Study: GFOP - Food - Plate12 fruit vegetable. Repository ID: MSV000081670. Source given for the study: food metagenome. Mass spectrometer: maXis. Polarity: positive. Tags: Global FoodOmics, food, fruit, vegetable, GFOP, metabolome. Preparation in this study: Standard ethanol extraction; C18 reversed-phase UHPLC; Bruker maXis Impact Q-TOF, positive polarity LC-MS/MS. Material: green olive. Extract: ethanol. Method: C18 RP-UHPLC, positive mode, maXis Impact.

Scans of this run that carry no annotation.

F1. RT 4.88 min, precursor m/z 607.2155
137.0581(2); 150.0908(6); 176.1008(2); 181.0850(8); 182.1159(2); 206.1178(4); 208.1319(17); 233.1174(6); 313.0720(6); 338.1801(2); 350.6886(2); 356.1851(20); 388.2128(24); 389.2154(3); 395.1107(6); 410.1334(45); 411.1371(11); 412.1391(2); 428.1485(4); 429.1466(2); 535.2789(10); 567.3095(7); 576.1676(2); 607.2156(100)

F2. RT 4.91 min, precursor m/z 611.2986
148.1117(9); 150.0922(26); 151.0925(6); 176.1078(11); 181.0854(56); 182.1177(13); 206.1181(16); 208.1327(67); 209.1359(9); 215.1082(7); 231.1022(7); 233.1171(24); 313.0777(9); 356.1852(100); 357.1882(25); 388.2130(83); 389.2153(23); 411.1369(11); 412.1463(9); 535.2837(27); 536.2880(17); 567.3107(13); 608.2080(14); 609.2205(5); 611.2959(10)

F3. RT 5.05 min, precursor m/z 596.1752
313.0708(36); 314.0750(7); 450.1187(17); 451.1226(6); 536.1551(100); 537.1600(32); 538.1619(7)

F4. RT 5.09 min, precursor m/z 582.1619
300.1240(5); 313.0707(100); 314.0724(21); 478.1511(59); 479.1538(21); 522.1400(68); 523.1414(17); 524.1551(5)

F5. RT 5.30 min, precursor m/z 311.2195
105.0347(5); 149.0597(5); 293.1928(4); 309.1713(12); 311.2209(100)

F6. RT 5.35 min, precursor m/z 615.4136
295.2247(5); 327.1841(35); 328.1872(7); 345.1952(100); 346.1974(19)

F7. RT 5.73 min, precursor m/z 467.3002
137.0588(100); 138.0625(15); 411.2089(11); 467.3022(8)

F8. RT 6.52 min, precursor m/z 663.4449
95.0856(1); 125.0967(1); 261.2217(1); 275.1982(2); 279.2291(2); 293.2121(3); 327.1791(1); 351.2223(1); 622.0237(4); 661.4268(2); 663.4456(100)

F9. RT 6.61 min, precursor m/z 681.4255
245.2305(3); 263.2375(3); 264.2423(2); 337.2757(2); 351.1825(3); 369.1945(5); 370.2061(2); 373.0174(2); 663.4146(2); 679.3904(2); 679.4434(6); 681.4238(100)

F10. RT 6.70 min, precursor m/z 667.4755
151.0375(1); 622.0285(1); 665.4597(19); 667.4752(100)

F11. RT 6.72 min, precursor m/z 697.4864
163.0572(2); 175.1528(2); 263.2334(6); 275.0586(2); 337.2727(2); 367.1515(2); 368.1631(4); 369.1706(4); 370.1768(2); 663.3870(3); 681.4078(4); 695.4790(3); 697.4856(100)

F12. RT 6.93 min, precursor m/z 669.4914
239.2347(3); 313.2751(4); 622.0292(6); 665.4575(7); 666.4633(71); 667.4686(29); 669.4915(100)

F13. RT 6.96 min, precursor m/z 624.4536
540.0055(9); 622.0290(100); 624.4531(100)

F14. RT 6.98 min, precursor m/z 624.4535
540.0068(12); 558.0161(4); 622.0293(100); 624.4535(99)

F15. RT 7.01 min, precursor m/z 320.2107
95.0844(10); 109.1025(9); 119.0818(7); 145.0998(8); 154.9409(16); 172.9547(8); 190.9614(8); 210.9701(15); 217.0710(20); 223.0640(13); 241.0728(31); 259.0509(9); 259.0859(100); 260.0902(10); 277.0983(43)

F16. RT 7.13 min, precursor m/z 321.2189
81.0705(51); 95.0860(63); 107.0833(55); 109.0998(51); 186.1060(88); 217.0732(76); 231.0930(51); 247.0897(60); 261.0961(46); 277.0955(44); 309.1741(100); 317.1807(45)

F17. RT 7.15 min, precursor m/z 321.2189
95.0849(42); 217.0734(59); 231.0899(92); 247.0829(54); 309.1744(100); 317.1767(93)

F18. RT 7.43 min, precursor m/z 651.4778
325.1523(2); 337.1037(8); 613.3695(2); 648.4510(16); 649.4488(7); 651.4805(100)

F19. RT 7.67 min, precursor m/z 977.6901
277.2155(1); 975.6796(1); 977.6910(100)

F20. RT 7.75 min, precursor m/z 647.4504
89.0561(1); 133.0862(2); 177.1069(1); 261.2165(1); 279.2322(2); 337.1037(1); 345.2382(1); 346.2741(2); 459.2764(1); 460.2773(1); 645.4216(1); 647.4506(100)

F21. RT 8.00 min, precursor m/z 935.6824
277.2158(1); 933.6617(5); 935.6794(100)

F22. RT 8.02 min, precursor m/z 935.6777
277.2166(1); 932.6613(1); 933.6605(6); 935.6801(100)

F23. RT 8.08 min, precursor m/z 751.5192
184.0727(6); 279.2325(5); 576.5093(18); 577.5068(6); 749.4594(7); 749.5533(18); 751.5194(100)

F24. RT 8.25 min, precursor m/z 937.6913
259.2069(2); 277.2140(3); 278.2182(1); 295.2238(2); 481.3578(4); 553.4265(1); 555.4493(2); 573.4611(2); 933.6597(1); 934.6678(4); 935.6773(7); 937.6949(100)

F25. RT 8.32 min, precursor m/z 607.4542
605.4392(48); 607.4552(100)

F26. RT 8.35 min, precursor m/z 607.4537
279.2323(4); 605.4398(82); 607.4557(100)

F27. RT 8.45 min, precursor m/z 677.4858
552.5043(4); 553.5012(2); 576.5146(4); 577.5059(2); 677.4819(100)

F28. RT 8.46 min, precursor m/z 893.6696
277.2165(1); 577.5247(1); 891.6582(6); 893.6682(100)

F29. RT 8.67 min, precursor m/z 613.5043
81.0711(8); 95.0863(8); 109.0995(11); 121.0997(4); 123.1178(11); 135.1165(6); 139.1113(6); 149.1347(7); 151.1110(6); 153.1276(4); 161.1317(5); 163.1456(6); 243.2142(7); 245.2259(6); 261.2216(27); 262.2279(9); 263.2393(12); 279.2333(100); 280.2356(14); 281.2462(6); 297.2421(14); 523.4516(7); 541.4587(10); 559.4740(10)

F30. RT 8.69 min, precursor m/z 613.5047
81.0710(10); 95.0865(19); 109.1018(14); 121.0991(5); 123.1162(11); 133.0996(9); 135.1156(12); 137.1339(7); 139.1109(8); 147.1177(7); 149.1300(7); 163.1470(7); 165.1286(7); 175.1452(6); 209.1509(7); 223.1698(5); 243.2100(9); 245.2273(10); 261.2218(34); 262.2244(5); 263.2336(11); 279.2320(100); 280.2341(18); 281.2455(8); 297.2427(15); 541.4517(11); 559.4760(7); 560.4708(6)

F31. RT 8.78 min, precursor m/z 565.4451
109.1024(2); 282.2798(3); 310.3116(3); 467.3773(3); 565.4435(100)

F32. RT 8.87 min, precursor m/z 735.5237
184.0733(100); 185.0779(5); 599.5073(7); 735.5255(83)

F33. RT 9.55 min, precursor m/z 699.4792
123.1192(4); 137.1332(4); 183.0433(4); 263.2369(9); 575.5024(36); 576.5111(19); 577.5154(7); 599.4946(11); 600.5049(6); 601.5133(9); 602.5345(6); 699.4781(100)

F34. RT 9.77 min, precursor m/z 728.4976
109.0998(4); 148.9969(4); 183.0401(4); 184.0725(14); 263.2389(5); 337.1058(31); 337.2753(3); 338.1102(9); 339.1170(4); 575.5109(6); 576.5092(4); 599.4944(6); 600.5055(5); 601.5169(22); 602.5253(13); 603.5355(8); 728.4980(100)

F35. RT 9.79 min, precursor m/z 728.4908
81.0723(5); 184.0724(11); 263.2403(5); 337.1019(16); 337.2777(6); 575.5096(18); 576.5216(5); 599.4970(8); 601.5254(25); 602.5218(15); 603.5355(21); 728.4954(100)

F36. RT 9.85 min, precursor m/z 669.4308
263.2394(4); 313.2672(4); 573.4978(5); 575.5048(32); 576.5092(5); 622.0204(4); 646.9417(5); 647.9350(4); 667.4052(20); 669.4290(100)

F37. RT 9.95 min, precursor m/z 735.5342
99.0834(4); 108.0866(7); 115.0766(5); 117.0903(7); 120.9682(5); 157.1236(5); 175.1343(9); 184.0343(7); 184.0730(100); 185.0752(6); 263.2368(4); 306.2791(29); 337.2744(14); 575.5056(6); 576.5140(6); 597.4839(12); 598.4833(4); 599.5098(5); 695.4684(8)

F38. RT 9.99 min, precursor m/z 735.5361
108.0865(5); 117.0897(4); 164.0094(5); 184.0728(100); 185.0795(9); 306.2802(34); 337.2716(16); 575.5051(9); 597.4848(11)

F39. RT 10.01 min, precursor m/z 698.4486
95.0876(5); 120.9673(3); 123.1171(4); 135.1144(4); 137.1315(8); 183.0393(5); 201.0536(4); 239.2355(3); 263.2355(11); 313.2767(5); 337.2747(6); 338.2856(3); 573.4979(4); 575.5053(55); 576.5038(21); 577.5077(5); 597.4856(15); 598.4919(6); 599.5016(19); 600.5095(7); 601.5182(15); 602.5255(6); 603.5344(6); 675.4424(6); 675.9470(6); 695.4683(5); 696.4583(6); 698.4510(100)

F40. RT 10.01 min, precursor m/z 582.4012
579.3533(13); 580.3468(8); 582.4020(100)

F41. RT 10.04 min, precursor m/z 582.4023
579.3458(4); 580.3542(4); 582.4014(100)

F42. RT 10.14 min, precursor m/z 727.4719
148.9974(11); 183.0406(3); 184.0705(4); 263.2332(3); 306.2819(3); 337.2760(4); 339.2797(2); 575.5106(4); 576.5158(5); 589.5228(28); 590.5223(7); 598.4840(5); 599.5058(14); 600.5091(6); 601.5198(13); 602.5255(4); 603.5353(9); 604.5308(4); 605.5521(2); 627.4698(3); 704.4693(3); 704.9647(3); 705.4742(4); 724.4956(6); 725.4432(3); 725.5087(4); 727.4717(100)

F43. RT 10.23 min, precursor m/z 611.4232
173.1554(2); 611.4228(100)

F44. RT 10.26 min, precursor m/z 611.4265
203.0487(3); 611.4243(100)

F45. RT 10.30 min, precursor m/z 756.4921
184.0732(100); 185.0755(5); 631.5684(6); 756.4902(36)

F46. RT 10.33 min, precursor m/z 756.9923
184.0730(100); 185.0750(4); 631.5681(4); 755.4526(5); 756.9916(25)

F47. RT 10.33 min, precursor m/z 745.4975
85.1035(6); 87.0452(10); 109.1011(7); 123.1185(6); 148.9947(8); 184.0726(88); 185.0755(7); 195.0027(100); 196.0028(6); 306.2774(14); 307.2807(8); 308.2942(13); 337.2754(7); 475.2793(6); 551.5028(26); 552.4948(9); 573.4787(7); 575.5027(24); 576.5129(11); 577.5144(11); 601.5246(24); 602.5226(21); 603.5272(19); 604.5354(7); 605.5519(55); 606.5530(17); 743.4659(7); 745.4995(24)

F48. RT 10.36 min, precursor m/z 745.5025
83.0842(4); 95.0846(5); 109.1008(5); 148.9972(12); 176.9945(5); 184.0723(55); 195.0029(100); 306.2795(7); 308.2890(8); 339.2917(4); 489.2552(4); 551.4999(21); 552.5093(7); 573.4857(8); 575.5020(19); 576.5004(7); 577.5175(15); 601.5189(22); 602.5208(11); 603.5310(8); 605.5505(26); 606.5506(11); 745.5001(30)

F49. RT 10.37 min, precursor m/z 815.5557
184.0733(100); 185.0765(6); 812.6172(10); 813.6174(6); 815.5606(61)

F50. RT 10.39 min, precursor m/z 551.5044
85.1049(12); 109.1070(11); 239.2370(18); 282.2761(11); 551.5082(100)

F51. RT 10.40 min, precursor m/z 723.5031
95.0864(6); 148.9962(30); 239.2396(10); 263.2429(5); 313.2746(13); 551.5033(100); 552.5095(39); 553.5043(6); 575.4975(10); 597.4866(21); 598.4850(9); 599.5057(12); 600.5093(7); 601.5212(17); 603.5337(5); 622.4907(6); 721.4810(10); 723.4956(22)
